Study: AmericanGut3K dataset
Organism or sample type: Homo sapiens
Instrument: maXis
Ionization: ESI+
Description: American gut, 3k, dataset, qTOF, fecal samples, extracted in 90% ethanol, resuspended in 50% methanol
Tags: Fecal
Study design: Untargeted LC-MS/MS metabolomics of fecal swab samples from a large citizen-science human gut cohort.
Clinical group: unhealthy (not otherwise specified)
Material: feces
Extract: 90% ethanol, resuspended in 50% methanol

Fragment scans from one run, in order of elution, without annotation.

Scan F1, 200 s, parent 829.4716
826.485 11
825.490 9
673.392 11
672.388 34
671.387 100
573.407 19
434.307 22
416.299 32
238.084 8
158.117 11

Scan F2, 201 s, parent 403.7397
402.182 100
395.229 16
358.192 10
210.115 13
188.103 16
177.112 14
166.090 14
144.076 10
133.085 28
89.059 40

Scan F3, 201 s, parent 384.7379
221.139 14
199.123 13
177.111 49
155.098 35
146.093 10
133.085 100
124.079 15
102.067 18
89.059 94
80.054 17

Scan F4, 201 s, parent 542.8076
535.296 18
534.799 55
534.296 100
523.808 26
523.307 22
393.209 18
349.181 15
177.111 29
133.085 73
89.059 58

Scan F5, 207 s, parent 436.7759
243.149 20
221.134 33
199.124 27
188.102 18
177.111 61
166.088 20
155.098 22
133.085 100
124.080 16
89.059 96

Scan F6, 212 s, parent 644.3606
644.360 72
642.386 28
641.885 29
633.872 40
633.371 48
437.234 24
349.184 22
177.111 43
133.084 100
89.059 91

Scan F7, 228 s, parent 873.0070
873.005 100
871.030 45
870.533 53
865.500 17
864.489 25
862.514 16
862.015 21
177.111 23
133.086 62
89.059 52

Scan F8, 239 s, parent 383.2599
383.256 50
346.222 4
304.714 25
304.211 100
156.139 6
142.119 4
119.080 4
115.074 28
86.095 4
83.048 55

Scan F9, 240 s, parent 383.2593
383.257 49
346.218 4
305.213 7
304.714 32
304.212 100
179.140 4
158.151 4
115.075 21
113.059 4
83.048 44

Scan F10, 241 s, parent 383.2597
383.257 26
305.211 3
304.714 22
304.212 100
238.179 4
156.141 3
137.133 3
115.075 14
95.051 4
83.048 38

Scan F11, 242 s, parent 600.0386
265.162 18
221.136 24
199.124 16
177.113 59
166.091 18
155.098 21
144.076 25
133.085 100
124.081 17
89.059 95

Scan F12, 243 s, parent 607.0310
303.172 27
265.166 23
221.138 22
199.125 24
180.101 35
177.111 93
168.105 21
166.089 22
133.084 100
89.059 81

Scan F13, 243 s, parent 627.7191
625.339 18
625.027 18
254.144 15
221.138 17
188.105 25
177.111 40
133.086 49
131.070 21
102.067 20
89.058 100

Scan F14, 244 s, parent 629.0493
243.151 16
221.139 22
199.123 12
177.111 49
166.089 19
155.098 14
133.085 100
102.069 17
89.059 80
80.055 15

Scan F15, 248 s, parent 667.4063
664.704 18
265.161 24
243.156 28
199.124 28
177.111 95
168.107 18
155.100 38
133.084 100
89.060 98
80.054 28

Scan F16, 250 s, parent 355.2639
355.266 100
199.147 9
185.135 9
159.114 12
147.120 9
145.103 7
143.082 6
133.101 9
117.073 7
107.084 8

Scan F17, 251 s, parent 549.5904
265.170 18
221.138 24
188.099 27
177.110 40
168.104 19
144.077 25
133.085 61
89.059 100
87.045 20
80.052 27

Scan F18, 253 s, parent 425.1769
425.179 100
423.323 18
423.219 15
380.239 16
365.155 36
355.263 13
305.132 14
293.216 13
215.123 13
168.040 12

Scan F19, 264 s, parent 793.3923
793.392 100
545.243 16
501.274 16
370.162 19
358.184 26
357.162 17
343.160 20
144.073 14
133.085 33
89.061 21

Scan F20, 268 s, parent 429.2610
429.264 100
427.296 6
427.195 8
426.298 7
426.249 6
366.220 7
353.242 5
294.303 5
228.161 5
211.131 11

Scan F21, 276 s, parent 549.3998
549.401 100
547.220 8
529.217 21
511.203 21
493.193 15
431.246 12
413.235 11
395.223 11
213.163 5
133.085 6

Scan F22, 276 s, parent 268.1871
268.188 100
247.175 7
235.170 7
205.933 8
195.138 7
187.144 8
175.120 8
150.140 12
137.062 11
105.070 8

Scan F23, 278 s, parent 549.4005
549.401 100
547.406 3
547.227 5
531.387 4
529.218 15
511.192 6
497.335 8
413.231 4
215.185 4
175.121 4

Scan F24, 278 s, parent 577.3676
577.363 100
358.278 12
243.146 14
183.138 12
177.110 13
168.105 13
161.129 17
155.099 12
133.083 12
89.058 15

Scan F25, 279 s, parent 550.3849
547.366 28
529.210 100
497.333 53
462.269 26
431.246 42
339.268 76
175.117 58
159.078 36
146.068 26
89.060 47

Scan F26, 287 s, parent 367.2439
367.243 100
365.254 10
365.210 12
365.146 12
342.748 10
305.250 9
291.186 10
265.104 11
249.150 12
157.092 10

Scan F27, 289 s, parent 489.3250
489.321 100
487.335 8
487.292 14
486.361 8
470.299 8
331.219 9
161.128 8
116.073 15
114.054 10
105.034 9

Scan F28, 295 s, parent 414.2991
414.304 100
412.291 12
339.268 30
271.230 16
229.156 18
225.161 20
177.108 16
147.113 15
133.091 15
77.044 14

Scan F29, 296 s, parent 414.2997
414.302 100
412.310 16
412.251 13
332.225 13
215.187 15
187.144 11
159.115 15
158.082 18
147.116 12
135.116 13

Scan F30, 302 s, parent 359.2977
359.293 100
357.283 21
323.274 23
263.198 25
235.165 25
195.137 31
151.106 21
149.130 23
137.133 22
109.100 24

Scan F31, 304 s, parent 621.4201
621.420 100
558.019 21
540.004 52
477.988 24
475.994 22
393.969 23
331.953 28
274.931 18
269.938 19
245.937 28

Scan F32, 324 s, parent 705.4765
585.393 6
358.281 19
357.280 100
275.201 11
247.167 7
221.149 11
215.180 6
181.123 6
143.083 7
133.085 7

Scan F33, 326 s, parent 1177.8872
787.600 6
786.597 18
785.593 35
376.292 3
375.289 13
359.285 3
358.282 25
357.279 100
339.268 6
215.179 2

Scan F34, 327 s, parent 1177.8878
787.600 8
786.597 30
785.594 46
376.292 5
375.289 19
359.285 5
358.282 38
357.279 100
339.268 9
215.179 4

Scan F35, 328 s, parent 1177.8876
787.601 8
786.598 29
785.594 46
376.293 5
375.289 18
359.285 5
358.282 38
357.279 100
339.268 9
215.179 3

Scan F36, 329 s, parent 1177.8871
787.601 6
786.597 24
785.594 44
783.577 4
376.292 4
375.289 14
359.285 3
358.282 27
357.278 100
339.267 6

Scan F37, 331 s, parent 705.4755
375.288 10
374.277 5
373.273 15
358.281 28
357.277 100
356.266 5
355.262 17
339.265 6
247.166 5
195.136 5

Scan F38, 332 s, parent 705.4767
375.281 5
373.275 8
358.282 29
357.278 100
356.265 6
355.264 13
293.210 11
247.169 5
215.177 5
135.117 5

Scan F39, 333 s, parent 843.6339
843.644 15
841.621 7
416.323 21
415.322 84
413.308 21
399.313 7
398.315 35
397.309 100
395.293 11
357.276 13

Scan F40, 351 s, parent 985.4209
983.543 40
983.453 100
981.429 43
925.407 33
490.263 33
439.250 36
385.174 51
225.163 33
167.082 40
161.093 42

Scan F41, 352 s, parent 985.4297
985.435 100
983.466 17
982.439 9
927.406 9
925.416 12
745.352 12
685.319 9
371.160 8
185.137 10
145.103 15

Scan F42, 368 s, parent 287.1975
287.195 100
285.302 5
271.280 5
270.280 81
270.234 7
268.261 7
252.269 9
252.228 6
240.268 8
97.103 6

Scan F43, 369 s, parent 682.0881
682.089 100
680.436 41
680.103 39
451.231 45
407.203 47
385.178 54
247.206 48
177.112 52
133.086 85
89.059 69

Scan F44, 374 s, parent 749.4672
747.474 78
746.974 100
291.232 11
265.165 9
247.204 8
221.137 12
199.125 10
177.111 24
133.085 33
89.059 22

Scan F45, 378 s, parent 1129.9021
755.610 4
754.607 15
753.604 29
735.592 6
360.297 27
359.294 100
341.284 12
323.273 5
263.200 4
195.138 5

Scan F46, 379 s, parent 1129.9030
755.610 6
754.607 22
753.604 44
736.596 5
735.593 9
360.298 25
359.294 100
341.284 11
323.273 5
195.137 5

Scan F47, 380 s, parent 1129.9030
755.610 6
754.607 24
753.604 46
736.597 5
735.593 10
360.297 25
359.294 100
341.283 11
323.273 5
195.137 5

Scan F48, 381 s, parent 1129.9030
755.611 5
754.607 19
753.603 36
735.592 7
360.297 25
359.294 100
341.283 11
323.273 6
249.184 4
195.137 4

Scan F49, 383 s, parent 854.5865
854.588 100
852.544 10
851.573 7
851.484 10
838.570 8
291.230 25
247.204 21
177.111 8
133.085 28
89.060 22

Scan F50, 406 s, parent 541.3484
541.347 100
539.372 15
538.868 16
530.862 12
530.356 8
232.130 6
188.102 6
177.110 11
133.084 7
89.060 12

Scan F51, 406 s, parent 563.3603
563.360 100
561.390 27
560.882 24
552.870 7
552.370 9
461.271 11
188.102 6
177.112 14
133.085 17
89.060 10

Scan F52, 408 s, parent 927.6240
927.624 100
925.477 22
924.677 3
924.500 2
923.674 8
866.465 3
865.474 4
685.399 3
625.378 2
89.058 2

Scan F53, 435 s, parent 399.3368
397.289 49
381.309 74
353.370 63
341.268 82
273.231 42
271.244 54
189.128 43
180.089 38
123.113 38
85.026 100

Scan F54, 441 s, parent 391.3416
391.343 100
285.274 5
196.125 7
195.122 94
177.111 18
151.096 6
133.085 46
107.070 12
89.059 77
85.101 10

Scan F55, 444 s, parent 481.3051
481.308 100
479.337 15
283.262 24
210.114 7
188.100 11
177.114 7
166.092 8
144.074 8
133.086 18
89.059 16

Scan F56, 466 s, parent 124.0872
124.086 100
83.060 4

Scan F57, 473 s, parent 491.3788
489.312 7
433.250 6
311.295 19
298.283 23
297.962 6
297.278 100
210.120 7
209.114 31
177.125 7
89.057 6

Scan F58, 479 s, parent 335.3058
335.303 100
333.322 9
319.298 12
317.289 23
291.089 5
163.073 7
138.077 6
122.084 6
104.866 6
93.020 10

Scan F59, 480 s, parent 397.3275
397.329 100
395.330 7
380.311 6
359.295 6
148.115 11
144.081 6
111.115 6
105.065 9
83.082 6
81.071 6

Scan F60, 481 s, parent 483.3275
483.331 100
481.349 16
481.261 14
480.384 10
423.335 8
319.302 8
166.101 11
163.114 9
117.086 8
101.060 9

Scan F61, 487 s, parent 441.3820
311.298 27
287.235 9
236.179 13
235.166 100
221.155 6
215.186 6
189.162 38
161.138 7
133.102 6
123.078 6

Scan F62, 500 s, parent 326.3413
326.343 100
324.334 10
324.234 5
284.298 5
213.164 5
200.152 4
185.096 4
171.120 7
157.102 4
153.073 4

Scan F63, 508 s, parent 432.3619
432.361 21
414.342 10
326.310 9
325.322 7
196.227 8
191.107 33
189.093 8
167.068 14
165.087 10
98.983 100

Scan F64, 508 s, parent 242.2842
242.285 100
218.871 6
203.119 4
189.129 5
149.135 5
99.117 4
85.102 12

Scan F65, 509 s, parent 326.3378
326.342 14
286.301 2
285.296 20
284.294 100
282.308 2
266.282 3

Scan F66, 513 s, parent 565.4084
565.407 100
563.515 17
562.525 20
545.513 10
544.511 9
312.301 19
311.295 62
284.295 11
282.284 13
147.103 10

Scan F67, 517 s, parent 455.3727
453.321 6
327.344 5
214.181 7
174.123 23
173.116 100
156.110 10
155.105 41
155.072 5
138.098 5
109.098 7

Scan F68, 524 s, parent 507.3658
507.365 100
505.331 7
504.270 6
340.336 9
339.325 54
309.298 7
267.168 5
197.224 6
165.089 8
115.142 5

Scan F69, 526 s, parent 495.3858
493.367 3
493.344 3
458.339 4
457.346 8
436.360 7
435.356 20
285.181 2
267.171 21
116.992 7
98.983 100

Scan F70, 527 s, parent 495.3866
457.343 5
437.385 2
436.365 6
435.363 18
319.339 2
267.173 15
116.993 5
98.983 100

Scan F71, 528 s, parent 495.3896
493.407 2
493.227 2
478.463 2
457.345 7
436.365 7
435.360 17
267.171 20
116.994 7
111.118 2
98.983 100

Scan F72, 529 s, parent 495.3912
457.342 8
436.368 5
435.356 12
267.169 19
116.994 6
98.983 100
85.102 2

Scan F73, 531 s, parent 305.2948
305.297 100
290.267 6
262.829 8
229.153 4
212.238 5
125.084 6
111.061 5
109.076 17
88.023 7

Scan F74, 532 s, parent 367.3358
367.340 100
365.290 17
330.228 15
285.964 15
159.117 28
147.118 20
146.104 14
145.101 28
109.103 20
81.068 29

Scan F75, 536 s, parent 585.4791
585.471 100
583.401 13
568.529 12
305.241 13
304.233 17
303.230 86
285.218 34
205.119 11
175.140 14
117.088 24

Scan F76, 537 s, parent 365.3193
365.323 100
363.377 11
349.342 12
288.232 10
251.239 9
237.181 11
197.140 9
170.100 17
156.146 9
144.139 12

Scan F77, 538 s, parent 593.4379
593.440 100
591.411 10
590.744 14
590.402 23
590.068 23
310.311 16
295.225 9
279.227 17
166.094 11
165.092 16

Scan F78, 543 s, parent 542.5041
539.540 17
525.501 30
524.506 100
270.276 36
263.253 17
262.252 99
253.273 19
252.266 39
165.089 35
116.069 17

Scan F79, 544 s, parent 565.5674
565.569 68
311.309 14
310.309 75
299.307 16
283.282 19
282.278 100
281.293 13
281.238 10
280.235 40
279.231 17

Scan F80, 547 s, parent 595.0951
317.208 100
311.302 9
296.230 13
295.228 71
278.222 15
277.216 47
244.170 15
186.121 11
165.090 16
117.090 40

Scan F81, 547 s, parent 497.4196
497.419 10
495.571 9
494.566 23
457.341 7
453.339 3
436.363 4
435.361 13
268.172 5
267.170 16
98.983 100

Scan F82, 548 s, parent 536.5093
536.508 63
519.502 40
518.490 39
299.306 26
282.280 63
256.262 27
238.257 26
116.995 23
101.071 100
100.074 33

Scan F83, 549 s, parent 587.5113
584.455 32
306.251 49
305.247 100
234.182 12
233.175 17
175.132 81
154.093 12
117.090 45
115.077 25
95.083 15

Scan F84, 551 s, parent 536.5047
536.506 100
520.502 7
519.496 34
518.496 96
282.279 8
274.273 9
257.264 10
256.264 44
238.252 15
101.070 11

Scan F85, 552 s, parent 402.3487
402.349 100
400.273 5
180.086 3
178.097 2
177.091 29
165.102 2
163.078 4
150.065 4
137.059 29
136.052 8

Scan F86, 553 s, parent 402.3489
402.347 100
400.303 8
355.129 5
191.104 5
178.094 5
177.092 12
163.077 5
139.070 7
138.067 23
137.059 37

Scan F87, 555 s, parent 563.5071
544.508 16
327.337 26
311.315 18
310.311 94
299.306 16
283.281 23
282.279 100
281.291 18
281.247 14
263.239 20

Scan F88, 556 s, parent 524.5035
524.507 100
522.595 53
507.497 39
506.498 72
435.360 12
270.277 25
260.256 15
242.242 16
224.237 29
95.086 19

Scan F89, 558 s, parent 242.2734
225.113 44
224.088 61
199.218 95
188.121 61
180.944 68
177.063 61
151.076 100
125.117 54
121.032 59

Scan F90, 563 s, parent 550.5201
550.521 100
534.521 5
533.514 24
532.509 54
514.507 5
288.290 5
271.280 4
270.278 23
263.233 3
252.267 13

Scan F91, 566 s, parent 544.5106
544.511 68
283.285 17
282.280 19
265.274 29
264.267 100
262.247 17
252.270 12
165.088 19
123.116 15
116.069 16

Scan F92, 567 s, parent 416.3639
416.363 100
312.329 3
205.118 5
191.107 17
177.081 4
164.080 4
152.079 11
151.074 90
150.067 21
123.080 6

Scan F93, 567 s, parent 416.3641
416.365 100
205.122 10
191.103 14
177.090 10
165.092 4
164.084 5
152.081 17
151.075 70
150.067 10
123.079 4

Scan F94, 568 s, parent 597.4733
597.467 100
595.374 34
578.582 13
576.558 22
357.280 19
319.223 17
236.234 22
186.133 12
166.097 54
165.097 17

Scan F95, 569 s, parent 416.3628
416.368 100
414.377 11
401.332 7
280.223 7
191.101 19
177.087 19
162.066 7
152.078 14
151.076 100
150.067 17

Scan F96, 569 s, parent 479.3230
479.323 95
436.358 13
435.355 14
431.356 6
268.191 8
267.168 17
133.090 8
124.937 7
116.996 8
98.983 100

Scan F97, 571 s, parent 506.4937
506.497 87
504.296 14
503.288 17
489.481 12
488.477 11
282.278 23
265.277 15
264.268 100
252.265 19
81.072 11

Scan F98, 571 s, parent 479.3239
479.323 58
461.394 4
436.368 6
435.360 8
432.362 4
311.163 4
298.313 3
267.169 7
124.936 5
98.983 100

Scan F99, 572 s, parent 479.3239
479.323 67
435.358 12
311.132 6
270.180 2
268.171 3
267.173 11
256.262 5
124.938 7
116.994 7
98.983 100

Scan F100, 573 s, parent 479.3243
479.325 73
477.398 5
476.335 5
436.367 7
435.361 12
267.166 9
256.260 11
124.937 8
116.993 5
98.983 100
